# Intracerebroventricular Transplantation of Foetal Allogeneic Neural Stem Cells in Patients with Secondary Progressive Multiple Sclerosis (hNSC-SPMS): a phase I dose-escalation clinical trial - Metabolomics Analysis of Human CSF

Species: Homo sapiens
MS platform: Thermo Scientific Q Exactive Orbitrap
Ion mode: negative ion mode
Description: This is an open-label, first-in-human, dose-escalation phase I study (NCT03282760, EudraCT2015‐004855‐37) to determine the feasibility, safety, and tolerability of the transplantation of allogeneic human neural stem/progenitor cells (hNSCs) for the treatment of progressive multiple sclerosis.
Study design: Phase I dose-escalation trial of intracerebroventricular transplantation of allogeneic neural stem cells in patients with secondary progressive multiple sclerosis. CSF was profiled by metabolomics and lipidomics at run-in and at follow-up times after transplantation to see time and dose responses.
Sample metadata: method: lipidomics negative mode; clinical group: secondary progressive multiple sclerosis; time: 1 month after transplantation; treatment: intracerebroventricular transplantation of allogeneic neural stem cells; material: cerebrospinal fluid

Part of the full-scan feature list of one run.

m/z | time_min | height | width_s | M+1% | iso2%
195.9691 | 4.13 | 7.0e3 | 7 | - | -
990.8374 | 4.14 | 1.2e4 | 15 | - | -
175.0870 | 4.14 | 9.4e3 | 14 | - | -
220.1091 | 4.14 | 9.1e3 | 10 | - | -
182.0929 | 4.14 | 9.3e3 | 16 | - | -
197.1178 | 4.14 | 9.1e3 | 6 | - | -
285.1136 | 4.14 | 8.1e3 | 4 | - | -
192.0773 | 4.14 | 8.0e3 | 4 | - | -
165.9391 | 4.14 | 6.7e3 | 4 | - | -
202.0982 | 4.15 | 8.7e3 | 3 | - | -
156.9801 | 4.15 | 8.6e3 | 3 | - | -
267.1355 | 4.15 | 7.4e3 | 2 | - | -
217.1191 | 4.16 | 1.6e4 | 57 | - | -
231.0904 | 4.16 | 1.1e4 | 22 | - | -
257.1760 | 4.16 | 9.5e3 | 6 | - | -
999.8642 | 4.16 | 9.0e3 | 7 | - | -
199.0458 | 4.16 | 8.3e3 | 5 | - | -
239.1588 | 4.17 | 7.3e3 | 4 | - | -
210.9459 | 4.17 | 9.4e3 | 11 | - | -
135.0440 | 4.17 | 9.0e3 | 12 | - | -
235.1451 | 4.17 | 7.4e3 | 8 | - | -
497.1677 | 4.18 | 9.2e3 | 10 | - | -
240.1608 | 4.18 | 6.4e3 | 4 | - | -
143.0815 | 4.19 | 8.6e3 | 2 | - | -
229.1193 | 4.19 | 7.2e3 | 3 | - | -
223.3767 | 4.20 | 1.3e4 | 4 | - | -
184.1337 | 4.20 | 9.0e3 | 3 | - | -
353.2006 | 4.20 | 8.8e3 | 5 | - | -
259.1218 | 4.20 | 8.4e3 | 3 | - | -
231.1348 | 4.20 | 2.2e4 | 78 | - | -
478.2170 | 4.20 | 8.6e3 | 5 | - | -
188.0824 | 4.20 | 7.9e3 | 4 | - | -
189.9790 | 4.21 | 1.8e4 | 64 | - | -
175.0970 | 4.21 | 9.5e3 | 4 | - | -
125.0708 | 4.21 | 9.3e3 | 27 | - | -
702.3369 | 4.21 | 8.5e3 | 6 | - | -
473.2185 | 4.21 | 7.3e3 | 5 | - | -
194.0818 | 4.22 | 7.3e3 | 8 | - | -
954.8620 | 4.23 | 5.0e4 | 37 | - | -
262.1563 | 4.23 | 1.0e4 | 5 | - | -
220.1091 | 4.23 | 8.2e3 | 5 | - | -
297.2801 | 4.23 | 7.3e3 | 4 | - | -
330.2918 | 4.23 | 1.1e4 | 28 | - | -
198.1243 | 4.23 | 1.0e4 | 27 | - | -
239.2015 | 4.23 | 9.8e3 | 5 | - | -
197.8075 | 4.23 | 9.7e3 | 25 | - | -
215.0926 | 4.23 | 8.9e3 | 19 | - | -
243.1351 | 4.23 | 7.3e3 | 6 | - | -
243.1796 | 4.23 | 7.1e3 | 4 | - | -
228.1110 | 4.23 | 7.1e3 | 4 | - | -
232.9649 | 4.24 | 2.3e4 | 47 | - | -
306.2011 | 4.24 | 1.3e4 | 42 | - | -
196.8422 | 4.24 | 7.4e3 | 5 | - | -
320.9549 | 4.24 | 7.0e3 | 3 | - | -
955.8629 | 4.25 | 2.5e4 | 37 | - | -
160.0970 | 4.25 | 1.1e4 | 2 | - | -
194.0930 | 4.25 | 9.5e3 | 10 | - | -
214.1084 | 4.25 | 8.7e3 | 5 | - | -
272.1508 | 4.26 | 9.6e3 | 5 | - | -
1098.9590 | 4.26 | 8.8e3 | 4 | - | -
371.1571 | 4.26 | 1.1e4 | 10 | - | -
219.1137 | 4.26 | 9.5e3 | 6 | - | -
207.1386 | 4.26 | 7.5e3 | 6 | - | -
302.1977 | 4.26 | 7.1e3 | 4 | - | -
294.1828 | 4.26 | 6.5e3 | 3 | - | -
989.8356 | 4.27 | 1.4e4 | 26 | - | -
279.1638 | 4.27 | 8.9e3 | 4 | - | -
201.1128 | 4.27 | 8.6e3 | 5 | - | -
1017.8570 | 4.28 | 1.2e4 | 11 | - | -
286.0006 | 4.28 | 8.4e3 | 3 | - | -
695.3000 | 4.28 | 8.1e3 | 4 | - | -
327.1925 | 4.28 | 8.0e3 | 6 | - | -
365.1645 | 4.28 | 1.7e4 | 47 | - | -
680.5507 | 4.28 | 1.2e4 | 35 | - | -
171.0656 | 4.28 | 1.0e4 | 22 | - | -
991.8364 | 4.28 | 9.8e3 | 11 | - | -
956.8632 | 4.29 | 1.2e4 | 28 | - | -
194.9812 | 4.29 | 1.1e4 | 20 | - | -
145.0860 | 4.29 | 1.0e4 | 10 | - | -
228.1109 | 4.29 | 1.0e4 | 3 | - | -
221.0489 | 4.29 | 9.2e3 | 4 | - | -
202.0982 | 4.29 | 8.6e3 | 3 | - | -
953.8594 | 4.30 | 6.3e4 | 37 | - | -
329.2886 | 4.30 | 5.1e4 | 56 | - | -
471.3004 | 4.30 | 1.7e4 | 51 | - | -
152.0820 | 4.30 | 8.5e3 | 6 | - | -
1013.8798 | 4.30 | 8.2e3 | 4 | - | -
173.9887 | 4.30 | 8.0e3 | 3 | - | -
214.1891 | 4.30 | 9.8e3 | 13 | - | -
579.3576 | 4.30 | 9.6e3 | 10 | - | -
535.4068 | 4.31 | 1.7e4 | 35 | - | -
512.3620 | 4.31 | 1.0e4 | 10 | - | -
449.2950 | 4.31 | 9.4e3 | 12 | - | -
321.0506 | 4.31 | 8.8e3 | 12 | - | -
160.0970 | 4.31 | 8.6e3 | 3 | - | -
375.2940 | 4.32 | 6.0e4 | 45 | 24 | -
407.2658 | 4.32 | 5.1e4 | 74 | 26 | -
510.3647 | 4.32 | 2.2e4 | 35 | - | -
567.2972 | 4.32 | 1.9e4 | 53 | - | -
173.0813 | 4.32 | 1.2e4 | 64 | - | -
475.3827 | 4.32 | 1.2e4 | 10 | - | -
453.2716 | 4.32 | 1.1e4 | 25 | - | -
1016.8542 | 4.32 | 1.1e4 | 21 | - | -
704.5989 | 4.32 | 1.0e4 | 26 | - | -
445.2399 | 4.32 | 9.9e3 | 19 | - | -
203.9904 | 4.32 | 9.9e3 | 7 | - | -
990.8377 | 4.32 | 9.8e3 | 9 | - | -
161.9128 | 4.32 | 8.6e3 | 4 | - | -
305.1978 | 4.33 | 8.0e4 | 66 | - | -
184.9267 | 4.33 | 7.5e4 | 65 | - | -
281.1249 | 4.33 | 2.1e4 | 32 | - | -
1028.8985 | 4.33 | 1.3e4 | 40 | - | -
510.1193 | 4.33 | 7.8e3 | 6 | - | -
288.0311 | 4.34 | 6.4e4 | 64 | - | -
239.0767 | 4.34 | 5.4e4 | 67 | - | -
339.2004 | 4.34 | 5.1e4 | 64 | - | -
365.2661 | 4.34 | 2.1e4 | 33 | - | -
468.2894 | 4.34 | 1.3e4 | 38 | - | -
773.6348 | 4.34 | 1.2e4 | 16 | - | -
279.2334 | 4.34 | 1.0e4 | 25 | - | -
207.1387 | 4.34 | 1.0e4 | 10 | - | -
215.1287 | 4.34 | 9.2e3 | 19 | - | -
187.1334 | 4.34 | 9.1e3 | 4 | - | -
162.8416 | 4.34 | 8.8e3 | 6 | - | -
511.2342 | 4.34 | 3.9e4 | 66 | - | -
387.0268 | 4.34 | 3.4e4 | 36 | - | -
179.9549 | 4.34 | 3.3e4 | 43 | - | -
171.8879 | 4.34 | 2.8e4 | 52 | - | -
183.9303 | 4.34 | 2.3e4 | 53 | - | -
443.2427 | 4.34 | 2.1e4 | 57 | - | -
343.1919 | 4.34 | 1.8e4 | 54 | - | -
223.3767 | 4.34 | 1.7e4 | 5 | - | -
1097.9565 | 4.34 | 1.4e4 | 29 | - | -
219.8454 | 4.34 | 1.2e4 | 31 | - | -
548.4252 | 4.34 | 1.2e4 | 33 | - | -
643.5762 | 4.34 | 9.1e3 | 9 | - | -
197.1543 | 4.34 | 9.1e3 | 7 | - | -
304.9778 | 4.34 | 8.7e3 | 4 | - | -
165.9391 | 4.34 | 7.4e3 | 5 | - | -
618.4853 | 4.35 | 1.2e4 | 43 | - | -
306.9392 | 4.35 | 1.1e4 | 6 | - | -
197.1178 | 4.35 | 1.0e4 | 11 | - | -
165.8365 | 4.35 | 8.7e3 | 7 | - | -
383.2293 | 4.35 | 7.8e3 | 4 | - | -
453.2056 | 4.36 | 3.7e4 | 35 | - | -
1027.8967 | 4.36 | 1.6e4 | 22 | - | -
391.3164 | 4.36 | 1.5e4 | 31 | - | -
198.9072 | 4.37 | 4.6e4 | 61 | - | -
467.2870 | 4.37 | 3.4e4 | 68 | - | -
501.0875 | 4.37 | 1.8e4 | 29 | - | -
519.2968 | 4.37 | 1.5e4 | 69 | - | -
365.2190 | 4.37 | 1.2e4 | 30 | - | -
255.8225 | 4.37 | 1.2e4 | 17 | - | -
243.1796 | 4.37 | 1.2e4 | 20 | - | -
159.9780 | 4.37 | 8.5e3 | 3 | - | -
1013.8803 | 4.37 | 7.3e3 | 2 | - | -
417.3228 | 4.38 | 1.8e4 | 26 | - | -
205.0900 | 4.38 | 1.5e4 | 43 | - | -
307.1948 | 4.38 | 1.4e4 | 40 | - | -
222.9521 | 4.38 | 1.4e4 | 50 | - | -
196.8422 | 4.38 | 1.2e4 | 25 | - | -
189.8609 | 4.38 | 9.1e3 | 14 | - | -
283.2284 | 4.38 | 8.9e3 | 10 | - | -
431.0332 | 4.38 | 8.7e3 | 4 | - | -
161.9128 | 4.38 | 8.5e3 | 3 | - | -
167.0193 | 4.38 | 7.9e3 | 7 | - | -
168.9134 | 4.38 | 1.4e4 | 29 | - | -
192.9944 | 4.38 | 1.3e4 | 42 | - | -
236.9852 | 4.38 | 1.3e4 | 25 | - | -
574.1104 | 4.38 | 1.0e4 | 15 | - | -
677.2893 | 4.38 | 7.9e3 | 6 | - | -
171.0142 | 4.39 | 1.2e4 | 13 | - | -
702.5434 | 4.39 | 9.3e3 | 8 | - | -
195.0771 | 4.39 | 8.2e3 | 3 | - | -
195.8105 | 4.39 | 7.6e3 | 6 | - | -
155.9102 | 4.40 | 5.3e4 | 61 | 14 | -
305.2160 | 4.40 | 2.3e4 | 66 | - | -
152.9357 | 4.40 | 2.0e4 | 29 | - | -
554.3470 | 4.40 | 1.3e4 | 40 | - | -
210.9459 | 4.40 | 1.1e4 | 3 | - | -
656.1598 | 4.40 | 1.0e4 | 5 | - | -
374.9927 | 4.40 | 8.5e3 | 17 | - | -
155.0704 | 4.40 | 7.8e3 | 8 | - | -
130.8881 | 4.40 | 7.8e3 | 3 | - | -
153.0217 | 4.40 | 7.5e3 | 7 | - | -
277.1846 | 4.40 | 1.0e5 | 64 | - | -
453.1694 | 4.40 | 4.6e4 | 42 | 30 | -
137.0266 | 4.40 | 1.6e4 | 59 | - | -
414.1585 | 4.40 | 1.6e4 | 28 | - | -
302.1481 | 4.40 | 1.5e4 | 57 | - | -
219.0073 | 4.40 | 1.3e4 | 13 | - | -
479.2558 | 4.40 | 1.2e4 | 47 | - | -
214.1892 | 4.40 | 1.0e4 | 13 | - | -
330.0234 | 4.40 | 9.8e3 | 4 | - | -
243.1603 | 4.40 | 9.2e3 | 2 | - | -
247.0137 | 4.40 | 8.9e3 | 4 | - | -
215.0925 | 4.40 | 7.4e3 | 2 | - | -
594.3757 | 4.41 | 1.3e4 | 61 | - | -
582.1047 | 4.41 | 8.9e3 | 3 | - | -
502.2089 | 4.42 | 1.4e4 | 31 | - | -
385.1731 | 4.42 | 9.6e3 | 6 | - | -
191.0821 | 4.42 | 8.7e3 | 14 | - | -
235.9738 | 4.42 | 5.3e4 | 30 | - | -
551.0332 | 4.42 | 1.4e4 | 30 | - | -
597.1005 | 4.42 | 1.0e4 | 6 | - | -
320.9977 | 4.42 | 9.5e3 | 2 | - | -
490.2539 | 4.42 | 9.2e3 | 7 | - | -
146.8657 | 4.42 | 7.8e3 | 6 | - | -
291.2004 | 4.43 | 6.9e4 | 65 | - | -
187.1334 | 4.43 | 8.5e3 | 4 | - | -
429.1243 | 4.44 | 1.0e4 | 18 | - | -
859.7076 | 4.44 | 1.0e4 | 18 | - | -
582.3785 | 4.44 | 1.0e4 | 5 | - | -
160.0970 | 4.44 | 8.6e3 | 4 | - | -
388.1772 | 4.44 | 8.0e3 | 3 | - | -
278.1882 | 4.44 | 2.1e4 | 59 | - | -
719.3446 | 4.44 | 1.8e4 | 35 | - | -
243.8996 | 4.44 | 1.3e4 | 26 | - | -
224.1289 | 4.44 | 1.0e4 | 7 | - | -
353.2005 | 4.44 | 9.9e3 | 5 | - | -
325.1847 | 4.45 | 8.9e4 | 66 | - | -
413.1552 | 4.45 | 6.2e4 | 48 | - | -
265.1483 | 4.45 | 6.0e4 | 64 | - | -
501.2056 | 4.45 | 4.0e4 | 35 | - | -
157.9074 | 4.45 | 3.9e4 | 61 | - | -
572.1127 | 4.45 | 1.8e4 | 31 | - | -
181.0534 | 4.45 | 1.5e4 | 66 | - | -
371.1571 | 4.45 | 1.2e4 | 19 | - | -
197.8074 | 4.45 | 9.2e3 | 3 | - | -
223.1085 | 4.45 | 7.3e3 | 6 | - | -
375.1818 | 4.46 | 6.9e4 | 66 | - | -
301.1449 | 4.46 | 6.6e4 | 67 | - | -
478.2532 | 4.46 | 6.0e4 | 58 | - | -
422.1911 | 4.46 | 4.0e4 | 67 | - | -
477.2138 | 4.46 | 3.5e4 | 63 | - | -
223.3765 | 4.46 | 2.0e4 | 6 | - | -
165.0581 | 4.46 | 1.6e4 | 66 | - | -
464.2377 | 4.46 | 1.5e4 | 28 | - | -
339.3271 | 4.46 | 1.3e4 | 22 | - | -
177.9811 | 4.46 | 1.1e4 | 21 | - | -
177.0168 | 4.46 | 9.9e3 | 24 | - | -
223.1201 | 4.46 | 8.3e3 | 5 | - | -
455.1657 | 4.47 | 1.5e4 | 44 | - | -
243.1967 | 4.47 | 8.0e3 | 9 | - | -
239.4462 | 4.47 | 7.3e3 | 3 | - | -
340.2036 | 4.48 | 1.3e4 | 30 | - | -
417.1925 | 4.48 | 4.6e4 | 50 | - | -
263.9501 | 4.48 | 3.4e4 | 29 | - | -
197.1179 | 4.48 | 1.1e4 | 6 | - | -
197.1543 | 4.48 | 9.0e3 | 3 | - | -
273.9790 | 4.49 | 3.0e4 | 33 | - | -
455.2024 | 4.49 | 1.3e4 | 28 | - | -
497.1678 | 4.49 | 1.2e4 | 17 | - | -
257.1760 | 4.49 | 1.0e4 | 24 | - | -
135.0441 | 4.49 | 9.5e3 | 11 | - | -
213.1131 | 4.49 | 8.0e3 | 5 | - | -
298.1568 | 4.49 | 7.7e3 | 4 | - | -
167.0193 | 4.49 | 7.3e3 | 2 | - | -
656.1598 | 4.49 | 7.0e3 | 4 | - | -
311.1692 | 4.50 | 9.6e4 | 69 | - | -
489.2495 | 4.50 | 2.6e4 | 30 | - | -
326.1882 | 4.50 | 2.0e4 | 64 | - | -
232.9751 | 4.50 | 1.7e4 | 53 | - | -
239.1588 | 4.50 | 1.4e4 | 28 | - | -
257.8194 | 4.50 | 1.1e4 | 15 | - | -
162.8416 | 4.50 | 8.7e3 | 4 | - | -
164.8386 | 4.50 | 8.0e3 | 5 | - | -
448.0830 | 4.50 | 7.5e3 | 4 | - | -
447.1346 | 4.51 | 2.1e4 | 63 | - | -
647.1302 | 4.51 | 1.6e4 | 67 | - | -
309.1747 | 4.51 | 1.4e4 | 67 | - | -
438.8267 | 4.51 | 7.6e3 | 6 | - | -
255.8224 | 4.51 | 1.1e4 | 15 | - | -
186.9241 | 4.51 | 9.8e3 | 22 | - | -
126.9039 | 4.52 | 3.4e4 | 79 | - | -
288.9958 | 4.52 | 2.2e4 | 50 | - | -
403.0006 | 4.52 | 2.0e4 | 19 | - | -
469.0298 | 4.52 | 1.9e4 | 30 | - | -
266.1516 | 4.52 | 1.3e4 | 83 | - | -
567.0067 | 4.52 | 1.3e4 | 26 | - | -
320.9977 | 4.52 | 1.2e4 | 5 | - | -
290.9694 | 4.52 | 1.1e4 | 25 | - | -
704.5989 | 4.52 | 9.7e3 | 3 | - | -
174.9540 | 4.52 | 9.0e3 | 5 | - | -
241.1194 | 4.52 | 8.7e3 | 3 | - | -
331.0197 | 4.52 | 8.6e3 | 9 | - | -
297.1533 | 4.53 | 4.1e4 | 67 | - | -
206.9742 | 4.53 | 3.6e4 | 48 | - | -
312.1726 | 4.53 | 1.9e4 | 62 | - | -
503.2023 | 4.53 | 1.4e4 | 42 | - | -
478.2170 | 4.53 | 1.2e4 | 26 | - | -
485.0040 | 4.54 | 1.4e4 | 26 | - | -
360.0176 | 4.54 | 8.4e3 | 5 | - | -
177.1026 | 4.54 | 8.1e3 | 5 | - | -
527.2564 | 4.54 | 1.4e4 | 59 | - | -
425.2766 | 4.54 | 1.1e4 | 18 | - | -
293.1802 | 4.55 | 2.2e4 | 66 | - | -
717.6141 | 4.55 | 1.0e4 | 5 | - | -
243.1604 | 4.55 | 8.2e3 | 6 | - | -
285.1136 | 4.55 | 7.7e3 | 2 | - | -
173.8850 | 4.56 | 1.9e4 | 52 | - | -
702.3376 | 4.56 | 1.1e4 | 21 | - | -
171.0656 | 4.56 | 9.8e3 | 13 | - | -
207.1386 | 4.56 | 9.3e3 | 10 | - | -
128.0341 | 4.56 | 7.9e3 | 11 | - | -
524.1125 | 4.56 | 2.1e4 | 30 | 39 | -
773.6341 | 4.56 | 8.4e3 | 7 | - | -
197.9298 | 4.56 | 7.9e3 | 3 | - | -
412.1619 | 4.57 | 4.3e4 | 33 | - | -
397.2448 | 4.57 | 1.6e4 | 34 | - | -
418.1962 | 4.57 | 1.5e4 | 51 | - | -
304.9776 | 4.57 | 1.3e4 | 8 | - | -
198.8394 | 4.57 | 7.9e3 | 3 | - | -
247.0137 | 4.57 | 6.8e3 | 5 | - | -
512.2375 | 4.57 | 1.5e4 | 49 | - | -
279.0397 | 4.57 | 1.3e4 | 28 | - | -
689.5804 | 4.57 | 1.0e4 | 5 | - | -
279.1638 | 4.57 | 9.6e3 | 15 | - | -
227.1077 | 4.58 | 4.8e4 | 71 | - | -
701.3340 | 4.58 | 1.9e4 | 60 | - | -
646.1322 | 4.58 | 1.4e4 | 28 | - | -
473.2187 | 4.58 | 1.3e4 | 25 | - | -
285.2710 | 4.58 | 1.2e4 | 44 | - | -
747.1373 | 4.58 | 9.1e3 | 27 | - | -
243.0535 | 4.58 | 9.0e3 | 13 | - | -
199.1085 | 4.58 | 8.1e3 | 3 | - | -
145.0860 | 4.58 | 7.7e3 | 10 | - | -
376.1855 | 4.59 | 2.0e4 | 41 | - | -
761.3912 | 4.59 | 1.7e4 | 40 | - | -
209.0852 | 4.59 | 1.4e4 | 60 | - | -
359.1504 | 4.59 | 1.3e4 | 24 | - | -
454.2089 | 4.59 | 1.1e4 | 18 | - | -
705.5723 | 4.59 | 1.0e4 | 10 | - | -
330.2916 | 4.59 | 8.9e3 | 17 | - | -
585.2858 | 4.59 | 8.0e3 | 3 | - | -
495.2159 | 4.59 | 7.7e3 | 4 | - | -
463.2345 | 4.60 | 4.3e4 | 52 | - | -
265.9474 | 4.60 | 1.3e4 | 31 | - | -
719.1501 | 4.60 | 9.2e3 | 5 | - | -
385.1729 | 4.60 | 8.7e3 | 6 | - | -
391.1921 | 4.60 | 8.5e3 | 8 | - | -
438.8272 | 4.60 | 7.1e3 | 6 | - | -
139.0060 | 4.61 | 4.3e4 | 63 | - | -
166.9929 | 4.61 | 3.3e4 | 86 | - | -
438.1773 | 4.61 | 1.3e4 | 33 | - | -
292.2037 | 4.61 | 1.2e4 | 62 | - | -
135.0441 | 4.61 | 1.0e4 | 7 | - | -
173.9887 | 4.61 | 9.6e3 | 12 | - | -
475.3831 | 4.61 | 8.0e3 | 4 | - | -
297.2802 | 4.61 | 7.6e3 | 9 | - | -
181.9521 | 4.61 | 1.9e4 | 28 | - | -
695.3001 | 4.61 | 1.0e4 | 21 | - | -
199.0973 | 4.61 | 9.8e3 | 27 | - | -
156.1021 | 4.61 | 9.5e3 | 11 | - | -
231.1432 | 4.61 | 9.3e3 | 4 | - | -
463.1980 | 4.61 | 9.0e3 | 6 | - | -
179.9913 | 4.61 | 8.5e3 | 4 | - | -
437.2091 | 4.62 | 3.6e4 | 33 | - | -
227.9731 | 4.62 | 1.0e4 | 7 | - | -
490.2538 | 4.62 | 9.3e3 | 7 | - | -
225.9264 | 4.63 | 4.9e4 | 63 | - | -
299.2593 | 4.63 | 1.7e4 | 53 | - | -
241.1194 | 4.63 | 8.9e3 | 3 | - | -
130.8881 | 4.63 | 6.6e3 | 3 | - | -
189.8609 | 4.64 | 9.2e3 | 3 | - | -
200.9041 | 4.64 | 1.7e4 | 42 | - | -
127.0865 | 4.64 | 8.7e3 | 11 | - | -
762.3948 | 4.64 | 8.7e3 | 3 | - | -
126.0548 | 4.64 | 8.4e3 | 5 | - | -
445.2397 | 4.64 | 8.3e3 | 3 | - | -
282.2523 | 4.65 | 1.1e4 | 69 | - | -
548.4255 | 4.65 | 9.6e3 | 3 | - | -
353.2006 | 4.65 | 7.6e3 | 3 | - | -
429.1241 | 4.65 | 7.5e3 | 4 | - | -
357.1417 | 4.66 | 1.2e4 | 55 | - | -
680.5508 | 4.66 | 8.1e3 | 5 | - | -
228.1110 | 4.66 | 7.6e3 | 2 | - | -
524.0816 | 4.67 | 9.4e3 | 4 | - | -
213.1131 | 4.67 | 8.5e3 | 15 | - | -
160.0970 | 4.67 | 7.0e3 | 6 | - | -
195.9327 | 4.67 | 2.3e4 | 32 | - | -
221.0670 | 4.67 | 9.6e3 | 9 | - | -
161.9128 | 4.68 | 9.6e3 | 4 | - | -
582.3782 | 4.68 | 9.3e3 | 2 | - | -
283.2284 | 4.68 | 9.3e3 | 13 | - | -
154.9329 | 4.69 | 1.5e4 | 32 | - | -
162.9646 | 4.69 | 3.0e4 | 33 | - | -
178.9423 | 4.69 | 2.0e4 | 41 | - | -
205.9614 | 4.69 | 2.0e4 | 35 | - | -
320.9549 | 4.69 | 1.6e4 | 4 | - | -
306.2009 | 4.69 | 1.2e4 | 8 | - | -
360.9772 | 4.69 | 1.2e4 | 3 | - | -
300.9901 | 4.69 | 1.0e4 | 2 | - | -
165.8365 | 4.69 | 1.0e4 | 16 | - | -
298.2473 | 4.69 | 8.2e3 | 14 | - | -
250.1451 | 4.69 | 8.1e3 | 4 | - | -
176.9804 | 4.70 | 9.7e4 | 30 | 13 | 44
329.0221 | 4.70 | 7.6e4 | 3 | 24 | 28
192.9582 | 4.70 | 7.1e4 | 30 | - | -
203.9996 | 4.70 | 6.5e4 | 27 | - | -
